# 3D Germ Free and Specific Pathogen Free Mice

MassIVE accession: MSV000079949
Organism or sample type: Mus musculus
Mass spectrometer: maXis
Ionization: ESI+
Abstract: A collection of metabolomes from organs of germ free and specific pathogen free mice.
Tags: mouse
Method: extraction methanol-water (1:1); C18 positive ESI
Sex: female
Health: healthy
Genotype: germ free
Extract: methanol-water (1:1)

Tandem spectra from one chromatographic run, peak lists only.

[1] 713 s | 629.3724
m/z (Th)  rel_int
===================
123.9438  8
124.0877  8
147.1167  11
158.9621  13
193.1402  8
205.0109  8
205.0479  9
223.0220  8
255.0512  12
264.2416  8
281.0913  8
290.9444  9
292.0100  8
301.1569  8
304.1482  9
315.1945  9
317.1350  8
359.0568  8
360.7840  9
362.1823  10
371.2304  9
375.8869  9
384.0237  9
389.2831  8
430.2390  8
433.2004  8
449.1408  8
457.4061  8
554.3406  8
564.4913  8
570.4626  8
626.3737  10
627.3492  10
627.4377  8
627.4813  9
629.3708  100

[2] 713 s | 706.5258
m/z (Th)  rel_int
===================
55.0127   18
92.0890   16
95.0887   18
141.1274  16
161.0920  16
163.1141  19
180.0890  18
206.0597  17
219.0913  17
225.0929  16
231.1242  17
242.9797  17
265.1018  16
265.1957  17
333.2213  18
343.2180  25
345.1261  17
380.2390  18
383.2217  21
389.2692  16
393.2838  16
405.0951  17
438.2961  18
495.2676  22
495.3707  16
515.3737  18
548.3938  32
550.4058  21
553.5032  17
594.4032  32
595.3856  17
603.4437  18
607.3858  25
608.4298  19
703.5004  23
706.5283  100

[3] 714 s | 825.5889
m/z (Th)  rel_int
===================
117.0938  31
174.1331  14
206.0581  15
212.9777  21
216.9178  15
219.1956  15
273.1365  15
306.9464  15
317.2262  28
337.9709  14
340.7943  15
345.2157  14
346.2248  20
361.2130  15
365.9919  14
388.2449  82
389.2030  23
389.2512  17
392.2684  15
407.2109  14
408.2249  18
477.3172  16
478.3279  14
487.1545  14
508.9305  14
520.3483  14
547.4082  17
589.5977  15
613.5451  15
695.6411  14
696.4697  14
709.0005  14
822.6928  18
823.5594  25
823.8560  15
825.5939  100

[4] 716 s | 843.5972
m/z (Th)  rel_int
===================
80.9490   6
120.9905  5
124.0894  5
125.1626  6
144.1120  5
158.9679  5
177.1092  6
182.1871  6
216.9200  8
221.1178  6
239.0978  5
259.1356  6
268.1108  5
283.2553  5
329.2309  5
354.9019  5
356.9729  5
391.2637  5
398.3098  5
407.2178  5
488.1844  5
525.3053  5
561.4854  5
647.7496  6
709.2839  5
726.2349  5
730.4999  5
731.4888  5
761.5963  9
762.5878  7
763.6060  9
771.5822  5
783.5787  10
784.5752  8
841.7770  5
843.5945  100

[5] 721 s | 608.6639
m/z (Th)  rel_int
===================
102.0590  14
131.0706  13
133.0854  13
144.1171  14
148.9776  13
152.1532  13
166.1014  17
184.9831  13
234.0262  14
254.2918  12
255.1166  13
255.2881  13
259.0848  13
265.1446  14
282.3137  100
283.3121  30
285.7805  13
300.0856  13
307.1549  15
337.0829  14
348.9852  13
353.1641  12
357.2852  13
370.1362  12
437.4973  15
460.2972  13
475.3979  14
483.5232  13
492.5342  13
520.5713  42
521.5915  13
538.5859  17
540.5872  12
554.6678  13
605.2656  12
606.6749  17

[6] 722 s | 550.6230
m/z (Th)  rel_int
===================
95.1014   13
112.1105  12
124.0936  12
128.9561  13
159.0813  11
163.0043  12
163.0695  11
209.0734  11
221.0237  13
222.0148  10
226.2513  11
240.2647  14
244.9336  13
246.2325  10
254.2857  32
269.1442  10
289.1780  11
293.2077  11
294.2741  14
298.3562  25
299.2049  15
313.1518  11
313.1799  11
338.1459  12
338.3763  12
346.2206  11
358.7260  12
359.2194  12
414.3093  12
417.3860  12
442.3460  10
464.5143  12
465.5135  12
482.5187  17
504.4463  11
550.6224  100

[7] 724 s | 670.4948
m/z (Th)  rel_int
===================
101.8824  10
123.1189  13
148.9835  11
177.0910  17
190.9679  11
205.1089  10
206.9463  12
220.9973  10
231.0891  10
237.1048  10
241.2209  14
249.1535  11
253.1333  13
255.1169  11
274.2590  10
277.2033  10
311.1115  13
336.3464  12
337.2305  11
359.1706  10
376.0457  12
388.8817  11
401.2560  10
417.0329  11
431.3701  10
447.2518  10
462.3514  12
540.6062  11
558.3854  9
559.3835  17
652.6884  13
667.4091  22
667.4963  11
667.5605  10
668.4288  10
670.4951  100

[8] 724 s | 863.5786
m/z (Th)  rel_int
===================
160.0353  14
192.0655  14
203.1266  19
241.2178  15
255.0502  15
256.9426  19
261.1336  15
267.1230  15
291.0912  20
300.9785  17
319.1534  14
331.1353  14
355.9118  19
369.1888  23
379.2712  17
381.3219  14
392.1815  19
417.2156  14
439.2292  15
444.2678  20
448.1891  20
453.2116  20
487.4613  15
502.2524  15
526.2958  19
526.6379  16
535.9114  16
575.4415  17
663.4940  15
851.2006  14
857.0740  17
859.5960  31
860.5905  29
861.5604  34
861.5689  58
863.5790  100

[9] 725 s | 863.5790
m/z (Th)  rel_int
===================
215.1152  17
221.1481  19
225.0733  13
236.1801  18
291.0887  15
293.1025  14
300.8924  15
309.0849  14
311.1082  28
329.2392  16
337.1382  16
345.2231  18
346.1619  14
359.1632  14
367.1704  13
413.2624  16
435.2806  18
458.2659  14
476.2780  18
478.2886  17
504.2453  23
560.3338  14
561.3035  15
591.3822  17
597.3020  14
655.5459  13
662.4553  14
692.4150  14
726.3926  13
736.4943  14
751.4533  16
859.5964  18
860.4939  14
860.6302  25
861.5665  22
863.5749  100

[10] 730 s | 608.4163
m/z (Th)  rel_int
===================
79.9759   5
100.1228  5
137.0547  5
137.0989  5
149.1359  6
151.1184  5
209.0224  5
224.0907  5
239.1084  5
254.2706  6
282.3145  43
283.3127  7
297.3315  6
321.1994  6
322.1692  5
327.2268  7
337.2521  5
348.2925  6
356.0628  7
386.4406  5
429.1035  5
448.3509  5
450.5085  5
504.2426  5
506.5664  5
520.5764  8
521.5823  10
538.6132  8
539.2036  5
539.4436  5
539.5914  6
547.4092  7
604.5688  5
605.4315  6
606.6674  5
608.4180  100

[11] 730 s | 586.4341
m/z (Th)  rel_int
===================
98.1064   10
124.0892  7
163.0776  8
172.1509  6
265.1068  8
282.3209  6
291.0411  9
296.7864  9
306.1240  8
327.3023  7
333.2340  6
343.2213  6
353.2888  7
362.1893  9
392.8994  8
418.2471  30
419.2554  6
422.7530  9
427.4909  8
433.4008  6
463.4304  7
471.3334  6
474.3110  100
475.3160  27
475.4334  8
476.3157  6
518.4647  6
518.8812  8
529.4196  8
530.3729  19
531.3714  14
541.4838  7
544.6733  7
583.4128  6
583.4705  8
584.5273  9

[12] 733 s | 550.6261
m/z (Th)  rel_int
===================
123.9344  14
135.8451  14
166.0971  13
189.0123  12
193.0896  12
197.0932  17
203.1841  12
211.0940  13
217.0063  14
220.9272  13
221.1666  15
226.2555  20
227.2623  14
230.1150  12
254.2830  31
256.2590  12
272.1507  13
282.3145  42
287.0805  17
289.1488  14
291.2381  14
297.1501  16
311.0741  14
343.1701  12
357.2419  13
393.2584  14
398.1974  13
413.2961  12
427.2037  13
427.4503  14
464.5185  26
465.7961  14
504.3905  12
520.5693  18
548.4475  12
550.6216  100

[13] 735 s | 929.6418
m/z (Th)  rel_int
===================
115.0747  12
157.1074  10
175.1329  11
194.9948  9
223.0627  9
233.1837  13
243.1337  11
255.1180  10
298.9760  11
313.2061  10
346.8996  9
417.2012  12
440.2983  9
448.3011  9
450.1507  14
453.7385  9
455.1793  10
457.3533  10
483.0015  10
497.3263  16
501.1504  9
505.3287  17
527.3978  11
549.4538  11
614.7986  10
623.4940  10
630.5872  9
702.2074  10
762.5422  10
845.7614  10
848.7645  13
863.5671  15
864.6832  9
872.6746  9
895.8040  10
929.6398  100

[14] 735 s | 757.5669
m/z (Th)  rel_int
===================
82.9504   8
85.1113   9
107.9743  8
115.0811  9
115.1153  13
161.0812  9
185.1328  10
222.0011  8
254.2900  9
276.1398  10
284.9493  9
289.0882  9
314.0685  10
343.0377  8
385.2386  8
399.3130  9
415.2465  10
416.0894  9
425.1316  8
431.2534  8
439.2853  9
448.2085  9
466.4229  9
480.2270  8
483.1675  8
517.3889  10
525.4230  8
555.4155  8
645.4305  9
647.4456  8
648.5892  11
754.5654  8
754.7686  8
755.4380  22
755.5454  11
757.5646  100

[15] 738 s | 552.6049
m/z (Th)  rel_int
===================
85.0674   9
90.9858   11
131.0919  9
133.1115  10
137.1156  10
159.1171  10
176.0752  11
177.0445  11
221.0339  9
231.0679  8
242.8427  10
250.1862  11
250.8784  10
251.0579  10
254.2835  17
256.2912  12
268.2910  10
271.2828  11
279.1177  12
282.3145  51
283.2543  10
283.3145  9
285.0100  9
298.3453  12
302.1365  9
318.3247  9
327.1932  9
357.2463  9
407.2332  11
417.2274  10
429.3106  11
482.5347  10
509.4352  10
513.4136  9
550.6267  100
552.5984  20

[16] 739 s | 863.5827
m/z (Th)  rel_int
===================
130.1025  13
149.0490  11
158.9668  10
188.9253  11
191.1091  14
200.1218  12
220.9956  11
226.9572  17
227.8715  13
236.1766  11
268.8591  12
270.1448  11
284.9062  11
287.1822  10
303.1187  14
311.1125  17
311.1485  13
312.1380  11
333.2859  14
337.1656  11
339.1871  10
362.1511  11
368.1948  13
380.2575  15
408.2409  11
411.0653  11
427.1800  11
434.9513  15
465.0294  11
471.2486  12
478.3652  11
481.8322  11
525.5240  12
609.6156  11
861.5676  39
863.5853  100

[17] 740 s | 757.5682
m/z (Th)  rel_int
===================
104.0817  3
135.0266  3
148.9375  3
176.0516  3
180.0807  3
184.0742  6
190.1377  3
264.8910  3
266.9007  4
295.2318  3
299.0638  5
303.0705  3
307.1886  3
316.1723  3
355.0720  4
371.1097  3
429.1010  3
432.2447  3
447.3094  3
487.3460  5
498.2809  3
509.3730  3
515.3919  5
516.3797  4
554.3631  3
554.5925  3
561.0385  3
638.8167  3
645.4501  5
646.4523  6
663.4522  3
683.0458  3
701.3874  3
742.6344  3
755.4640  4
757.5693  100

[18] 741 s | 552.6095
m/z (Th)  rel_int
===================
96.9290   15
101.0782  10
127.0432  13
155.0342  11
165.0923  15
171.2061  14
181.1279  11
226.2547  10
228.9200  10
237.1400  11
253.0906  15
254.2825  17
255.2964  15
275.1899  10
282.3148  40
283.3127  10
294.3035  13
300.1327  13
315.1164  10
376.2448  14
379.1847  13
385.2199  10
416.1999  12
419.2347  11
449.2411  13
464.5177  18
480.4633  12
482.5327  11
504.5303  13
507.3293  11
510.4009  12
512.7388  12
520.4828  12
520.6008  18
549.4619  11
550.6271  100

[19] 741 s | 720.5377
m/z (Th)  rel_int
===================
121.0333  12
148.9861  13
163.0047  12
184.0719  12
203.0771  12
204.1322  14
221.2028  15
226.9455  11
260.1278  11
278.1360  11
279.1481  12
294.0309  13
302.1819  11
303.9814  11
321.2436  12
371.1785  12
384.1713  13
387.2555  11
391.1418  14
393.0508  13
452.2968  22
465.3472  11
496.2804  12
525.2786  12
564.4213  21
565.4262  12
585.1932  13
608.4114  26
609.4224  12
610.4156  12
623.3915  27
681.3333  11
681.5668  11
682.2313  14
718.3940  11
720.5360  100

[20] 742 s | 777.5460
m/z (Th)  rel_int
===================
135.0059  20
247.0586  21
265.0744  15
267.0833  17
279.1713  19
283.2581  15
287.1589  17
331.1269  21
340.1436  15
341.0277  21
342.1667  15
363.2571  15
367.1813  19
391.2655  27
409.2715  15
431.1585  16
455.1636  16
465.3129  15
473.2016  15
521.3932  21
577.0184  19
608.4046  17
633.4924  16
642.5051  15
644.6230  15
663.3902  15
716.5092  15
719.5186  16
738.0860  16
773.1698  16
773.5882  18
774.6407  16
774.8845  40
775.5389  58
775.8914  18
777.5486  100

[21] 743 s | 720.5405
m/z (Th)  rel_int
===================
80.9552   15
156.9834  15
216.9290  16
229.0496  19
265.1081  19
290.2191  17
291.2155  17
305.1160  17
329.2275  16
331.1741  17
337.2099  15
343.2193  15
345.0594  16
346.1680  18
366.1500  18
383.0542  15
388.2029  16
390.2618  18
390.7254  21
391.0240  16
439.2701  19
483.1822  16
496.2816  15
509.1672  16
513.4283  16
525.4338  15
526.8427  16
548.3970  25
564.4247  39
609.3924  24
623.3748  16
651.2266  21
670.4088  16
718.5916  17
718.8179  29
720.5384  100

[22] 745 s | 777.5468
m/z (Th)  rel_int
===================
111.0951  12
117.0969  13
127.1532  12
222.0849  12
222.1145  17
240.9174  12
246.0944  17
267.0961  14
280.9147  15
285.0992  28
305.1300  13
323.2887  13
332.8766  12
335.9447  14
345.1113  15
362.9242  14
369.1231  12
379.2047  15
396.9902  15
405.1390  12
423.1068  13
431.8981  14
459.2232  19
478.0098  13
521.4019  12
529.9731  15
596.5392  12
606.4309  13
608.4003  13
687.5226  13
717.5248  15
774.8813  25
774.9134  21
775.5441  46
775.8829  17
777.5425  100

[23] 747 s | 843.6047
m/z (Th)  rel_int
===================
103.0181  16
124.0944  14
169.1062  14
174.9381  16
179.1301  12
200.8598  14
271.0873  18
273.1499  12
284.9573  15
286.9035  13
287.1595  14
317.7373  15
325.1967  15
326.3520  14
337.2104  15
342.1820  14
351.8279  13
366.9763  12
437.2773  13
453.2410  13
457.2321  12
487.3603  13
495.7073  14
506.1044  13
510.0922  12
532.4888  16
543.3738  13
572.0403  12
572.8869  12
646.5233  13
671.6198  15
731.4482  13
783.5895  20
835.1501  15
840.8931  12
843.6080  100

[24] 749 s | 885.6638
m/z (Th)  rel_int
===================
163.0024  13
175.1348  15
226.1350  14
286.9169  14
312.9928  16
323.1566  13
323.3102  14
330.8923  15
339.1111  14
353.2348  14
365.1050  20
377.1869  15
382.8872  13
385.2690  13
390.1876  14
418.1414  13
421.0610  14
422.2246  14
423.2256  14
425.3220  15
427.2304  13
462.8770  15
467.2323  14
534.3663  15
535.5157  13
557.1995  13
575.3730  16
578.1276  14
609.2655  15
613.4514  14
629.0583  14
647.3927  13
825.6868  14
883.6252  21
883.7938  25
885.6668  100

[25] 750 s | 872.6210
m/z (Th)  rel_int
===================
111.0804  6
133.0890  7
148.9839  7
173.0790  7
208.0088  8
208.1078  6
258.9081  6
270.1487  7
279.0853  7
286.9572  7
290.1583  8
323.1086  7
325.1232  9
362.1521  13
363.1624  10
365.2037  8
373.9893  7
379.1467  7
394.1200  7
396.9981  8
400.1969  6
405.2511  6
413.1970  7
420.2018  16
437.2437  8
500.2553  7
513.3025  6
568.2238  7
615.3532  6
760.4918  7
813.5732  7
818.5847  7
870.1020  7
870.6064  14
870.7461  8
872.6259  100

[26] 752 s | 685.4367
m/z (Th)  rel_int
===================
90.9803   10
125.0972  10
135.0129  8
162.9998  8
205.0109  9
206.0853  12
207.0910  9
208.9344  9
221.0893  10
221.2296  10
268.9737  9
280.0890  9
285.0041  8
300.0815  11
317.1987  10
331.1380  10
350.3488  9
361.1880  9
385.2205  10
405.3510  8
428.3567  10
437.2810  10
479.3186  9
486.4168  10
497.2039  10
517.3333  9
552.3260  10
553.4236  10
576.7563  9
577.3627  10
580.4045  9
601.6186  8
682.4811  13
683.3835  8
683.4286  16
685.4363  100

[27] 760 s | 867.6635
m/z (Th)  rel_int
===================
89.0116   23
110.9001  36
120.9741  23
201.2370  24
236.8981  27
269.2537  23
284.8995  23
291.1812  23
298.1420  23
298.9697  23
303.1472  26
311.2116  27
323.1451  22
332.1495  23
334.1713  26
336.0096  30
343.1819  24
360.1398  37
361.1571  22
362.1541  99
363.1710  29
380.1704  100
381.1759  50
399.3018  23
436.2316  49
447.2840  23
461.2238  23
481.2173  23
521.3492  23
546.3281  33
694.4553  24
695.5453  25
748.5287  23
760.4756  28
811.5798  31
812.6052  34

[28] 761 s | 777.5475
m/z (Th)  rel_int
===================
124.0454  10
137.1342  10
221.0074  9
225.8774  10
231.0572  9
234.9654  9
249.0934  10
250.0766  9
265.2727  10
267.0786  16
268.0808  10
285.0979  17
311.1975  9
328.1886  11
341.2182  9
347.2445  14
358.7961  10
369.2139  9
383.2130  10
386.0746  9
404.4262  10
406.3513  11
408.2036  9
473.1967  9
489.0543  10
511.2497  9
537.4205  9
604.4046  10
664.4096  9
738.3768  9
773.5891  10
773.8521  13
774.8867  27
775.5383  27
775.8780  15
777.5456  100

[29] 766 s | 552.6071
m/z (Th)  rel_int
===================
82.9525   11
129.0564  9
153.8659  10
161.8041  11
165.1180  12
209.1211  9
227.2571  11
239.0542  9
240.2711  9
252.1620  9
254.2869  24
265.2505  9
269.0421  9
269.3007  12
270.3217  10
282.2711  9
282.3199  28
284.3231  9
296.3260  11
317.1773  12
327.2176  10
347.1451  9
356.1020  9
357.1494  11
359.2449  9
395.1741  10
398.2940  9
415.8840  9
417.2310  9
417.3365  11
464.5200  10
465.5254  21
515.1412  10
548.1450  10
549.3447  10
550.6279  100

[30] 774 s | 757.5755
m/z (Th)  rel_int
===================
90.9807   14
219.0274  14
226.9585  12
257.0732  12
271.1340  11
273.1409  17
294.9397  13
305.2527  14
308.2328  12
310.0279  11
326.0119  11
328.9869  13
347.1429  11
369.1970  12
371.1743  12
400.2858  12
420.9278  13
433.2434  11
435.3727  11
447.3468  12
450.1583  12
459.2377  13
486.3969  12
519.2755  21
569.9236  15
607.3964  11
648.9587  17
691.5113  22
694.5325  12
743.4675  13
753.8069  14
755.4612  19
755.5996  12
755.6892  16
755.8231  12
757.5734  100

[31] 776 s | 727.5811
m/z (Th)  rel_int
===================
162.9952  16
193.0136  17
213.0146  16
216.9200  15
238.8645  15
246.8533  16
273.1406  23
294.9393  16
299.3149  18
301.8445  18
303.1410  17
311.2867  16
315.1848  17
332.1598  16
339.2468  16
354.9188  17
355.2184  16
360.2527  19
389.3408  18
397.1180  16
411.1277  15
425.1262  16
453.1657  16
455.0634  17
526.4201  15
560.5001  23
561.5165  21
593.3262  17
663.3475  16
685.4371  100
685.5244  27
686.4381  47
688.6089  18
724.6225  17
725.6556  21
727.5839  21

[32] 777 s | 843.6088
m/z (Th)  rel_int
===================
110.0773  12
112.0905  13
170.0901  12
180.1186  12
193.0106  11
210.8931  12
216.9402  14
277.1398  14
282.2794  12
289.1100  14
305.0714  12
307.1233  14
328.8564  10
360.1504  11
385.2289  12
394.1955  11
414.2043  11
464.0671  17
477.3457  12
513.3843  11
517.4249  12
535.4335  11
541.3512  11
541.3882  11
552.2840  11
560.5013  11
616.4788  11
617.3922  12
644.6146  11
763.6390  12
784.5988  12
785.5748  17
786.7508  10
841.6606  11
841.7773  11
843.6097  100

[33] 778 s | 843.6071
m/z (Th)  rel_int
===================
90.9860   9
99.1255   9
110.0792  9
182.1945  9
189.0925  9
191.0079  9
237.1435  9
252.9931  9
273.1563  9
274.8773  9
281.0614  11
305.1436  10
313.1757  12
333.0087  10
336.8234  9
346.8418  11
349.1780  10
374.2777  11
379.2513  9
387.0917  10
400.1811  10
405.3352  8
437.2189  9
456.9259  9
498.3661  12
560.4970  12
637.9390  9
660.4871  8
757.5583  11
760.1813  9
761.6023  14
761.6443  8
763.6161  14
787.6031  14
840.4695  8
843.6101  100

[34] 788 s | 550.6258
m/z (Th)  rel_int
===================
57.0310   14
80.9530   18
148.9831  25
168.1192  19
197.1459  16
211.0966  15
216.9200  27
218.9150  21
218.9429  16
223.0504  13
226.2502  19
227.2530  16
232.1606  14
233.0034  13
234.1304  14
243.8405  15
244.8498  14
254.2841  31
262.8428  15
272.1175  14
280.1740  13
289.1018  13
298.9171  15
300.8930  17
301.1758  13
317.2535  14
321.2029  16
348.8862  17
373.0267  14
379.1948  20
396.1368  16
459.1098  14
463.3532  14
466.2242  15
548.8006  14
550.6230  100

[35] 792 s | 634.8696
m/z (Th)  rel_int
===================
90.9809   17
124.9385  7
124.9585  11
134.0942  8
158.9646  50
201.0807  7
224.0160  14
226.9509  100
227.0098  7
227.0547  8
227.9542  18
244.9991  7
253.1144  8
276.8659  8
278.0314  10
287.1907  7
294.9341  12
296.3239  9
304.1146  6
320.8746  7
326.8091  8
337.0907  7
339.0131  7
341.1319  7
360.8869  7
361.2343  8
362.9294  15
363.2509  7
375.0635  7
411.1718  9
426.3973  7
457.2281  9
528.3411  7
545.3483  15
605.3497  8
632.4879  7
